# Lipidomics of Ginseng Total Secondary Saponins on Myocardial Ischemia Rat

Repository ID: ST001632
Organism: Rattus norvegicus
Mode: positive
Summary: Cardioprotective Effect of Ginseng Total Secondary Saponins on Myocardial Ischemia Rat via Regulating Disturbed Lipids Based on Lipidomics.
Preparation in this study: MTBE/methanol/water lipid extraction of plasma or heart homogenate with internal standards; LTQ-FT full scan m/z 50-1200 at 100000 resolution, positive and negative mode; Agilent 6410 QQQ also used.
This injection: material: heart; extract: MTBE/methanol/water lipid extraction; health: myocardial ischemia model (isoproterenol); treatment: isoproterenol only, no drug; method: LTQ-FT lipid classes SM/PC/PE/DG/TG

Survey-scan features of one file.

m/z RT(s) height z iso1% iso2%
489.242 93 4.6e3 - - -
724.569 200 2.3e3 - - -
823.301 231 4.1e3 - - -
928.663 269 2.3e3 - - -
696.537 278 3.1e3 - - -
809.622 286 2.2e3 - - -
928.664 296 2.8e3 - - -
816.583 298 2.5e3 - - -
809.621 309 1.8e3 - - -
558.421 323 3.2e3 - - -
563.377 323 2.6e3 - - -
809.622 331 1.2e3 - - -
793.597 333 1.5e3 - - -
752.249 344 2.2e3 - - -
703.500 365 1.3e3 - - -
720.223 370 1.2e3 - - -
588.410 389 1.1e3 - - -
680.316 394 2.9e3 - - -
685.272 394 2.8e3 - - -
590.237 407 2.0e3 - - -
816.583 409 3.2e3 - - -
647.233 414 4.8e3 - - -
621.299 414 4.6e3 - - -
626.254 414 4.6e3 - - -
816.582 419 2.8e3 - - -
647.233 422 3.2e3 - - -
928.664 424 3.8e3 - - -
597.303 438 3.5e3 - - -
516.307 441 2.0e3 - - -
603.292 442 3.8e3 - - -
430.352 443 3.7e3 - - -
671.218 445 4.2e3 - - -
480.297 497 4.1e3 - - -
530.293 504 4.5e3 - - -
928.665 522 4.7e3 - - -
518.324 525 4.9e3 - - -
728.168 525 2.6e3 - - -
502.293 530 2.9e3 - - -
441.189 533 3.6e3 - - -
712.245 568 5.0e3 - - -
426.218 578 3.9e3 - - -
645.211 585 3.7e3 - - -
441.188 586 4.0e3 - - -
680.449 587 3.1e3 - - -
697.541 591 4.3e3 - - -
681.518 592 2.8e3 - - -
482.324 595 3.0e3 - - -
701.469 595 2.1e3 - - -
588.409 596 3.0e3 - - -
814.545 602 1.7e3 - - -
644.208 606 3.3e3 - - -
827.439 606 2.5e3 - - -
679.489 606 1.4e3 - - -
712.194 609 2.3e3 - - -
810.625 614 4.1e3 - - -
810.625 629 4.2e3 - - -
701.469 629 3.5e3 - - -
701.470 649 4.1e3 - - -
717.465 683 4.1e3 - - -
758.567 861 4.6e3 - - -
830.550 1007 4.9e3 - - -
810.598 1011 3.9e3 - - -
901.805 1055 3.4e3 - - -
848.770 1058 5.0e3 - - -
703.501 1059 3.9e3 - - -
875.787 1064 4.9e3 - - -
679.489 1070 3.6e3 - - -
701.469 1072 3.2e3 - - -
566.427 1078 4.9e3 - - -
848.769 1081 4.8e3 - - -
430.243 1082 3.2e3 - - -
898.785 1083 4.2e3 - - -
830.552 1084 4.2e3 - - -
816.585 1085 4.9e3 - - -
872.769 1092 3.6e3 - - -
816.584 1110 3.4e3 - - -
703.499 1111 5.0e3 - - -
815.491 1112 3.2e3 - - -
1013.930 1114 4.5e3 - - -
1012.928 1115 4.2e3 - - -
679.490 1121 2.6e3 - - -
836.842 1125 4.6e3 - - -
815.490 1128 3.1e3 - - -
848.770 1129 3.3e3 - - -
849.773 1130 4.0e3 - - -
905.679 1134 4.4e3 - - -
900.801 1137 4.6e3 - - -
902.818 1137 4.2e3 - - -
974.911 1140 3.5e3 - - -
898.785 1142 3.3e3 - - -
877.805 1143 4.6e3 - - -
566.428 1145 5.0e3 - - -
588.409 1147 4.2e3 - - -
848.769 1147 4.0e3 - - -
413.266 1153 4.7e3 - - -
697.540 1153 4.4e3 - - -
679.491 1153 2.5e3 - - -
898.788 1154 2.7e3 - - -
815.491 1155 3.7e3 - - -
566.428 1155 3.0e3 - - -
